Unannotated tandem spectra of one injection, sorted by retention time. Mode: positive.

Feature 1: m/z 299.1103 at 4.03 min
88.0209|148, 136.1272|165, 184.1123|162, 212.1304|236, 225.1044|188, 254.1175|164, 271.1435|1000, 299.1084|548

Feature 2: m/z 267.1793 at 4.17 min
55.0632|35, 83.0218|184, 177.8711|45, 205.0916|42, 207.1465|279, 225.1125|78, 267.1783|1000

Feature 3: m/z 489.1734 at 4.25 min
56.9650|86, 91.9126|76, 172.9425|278, 190.9530|119, 195.9586|54, 236.8692|84, 257.7480|56, 327.1618|71, 345.1728|124, 407.1211|108, 425.1303|339, 443.1404|1000

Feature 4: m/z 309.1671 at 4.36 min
63.9788|52, 262.1899|121, 309.1675|1000

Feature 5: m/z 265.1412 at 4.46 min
50.0568|22, 76.9910|25, 91.9096|50, 91.9147|36, 216.0641|27, 217.9191|29, 245.1047|29, 265.1409|1000

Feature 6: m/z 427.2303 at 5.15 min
91.9111|103, 131.8909|80, 393.3934|83, 427.2298|1000

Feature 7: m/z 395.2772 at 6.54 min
113.0598|48, 152.8860|44, 281.1339|46, 349.4313|49, 395.2772|1000

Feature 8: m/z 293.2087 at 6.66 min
60.9899|56, 81.0702|78, 83.0862|70, 93.0699|92, 95.0857|126, 106.0385|67, 106.1267|78, 293.2089|1000

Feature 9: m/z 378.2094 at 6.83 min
140.0378|76, 326.0034|75, 335.1670|336, 337.1809|1000, 353.1773|89, 355.1920|579

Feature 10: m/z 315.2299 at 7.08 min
56.0127|59, 243.7858|72, 315.2292|1000

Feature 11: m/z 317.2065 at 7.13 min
51.9591|36, 61.9077|35, 62.9822|573, 104.9927|51, 110.0616|45, 135.9122|49, 188.7834|51, 317.2066|1000

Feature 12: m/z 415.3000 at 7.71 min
119.0855|314, 376.3175|1000, 377.3204|737, 378.3239|111

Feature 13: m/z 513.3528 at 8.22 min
73.9459|27, 75.9986|25, 91.9107|32, 93.0930|28, 133.8224|32, 260.8214|29, 268.1412|40, 371.2193|123, 393.8575|39, 431.7536|33, 513.3538|1000

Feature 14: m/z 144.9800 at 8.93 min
62.9294|210, 103.9556|104, 121.9661|1000, 144.9823|44

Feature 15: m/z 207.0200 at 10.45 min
115.9641|1000, 116.9724|54, 133.9746|372, 156.9908|43, 165.9908|71, 184.0015|119

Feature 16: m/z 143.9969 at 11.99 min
56.9653|110, 60.9581|82, 61.9282|42, 62.9294|128, 70.0130|75, 79.0181|624, 84.9598|1000, 88.0232|433, 97.0074|55, 102.9703|251, 103.9556|75, 116.9721|40, 118.9676|44, 120.0236|87, 120.9650|209, 120.9807|117, 121.9662|722, 122.0193|318, 134.0125|36

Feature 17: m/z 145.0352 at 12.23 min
62.9294|106, 84.9598|171, 97.0076|84, 102.9704|47, 103.9555|72, 121.9662|586, 122.0192|1000

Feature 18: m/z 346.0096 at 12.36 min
70.0654|286, 72.9372|68, 88.8857|52, 90.9476|100, 112.0995|1000, 120.8979|62, 302.0185|411

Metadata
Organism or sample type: Homo sapiens
MS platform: Q Exactive
Run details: extract: methanol-water (4:1); time: Visit2; sampling clock time: 23:15; clinical group: sleep deprivation; method: C18 positive mode Q Exactive; material: blood plasma
Study: ONR Primary - Human-Plasma
Keywords: GNPS, metabolomics, sleep, humans
Accession: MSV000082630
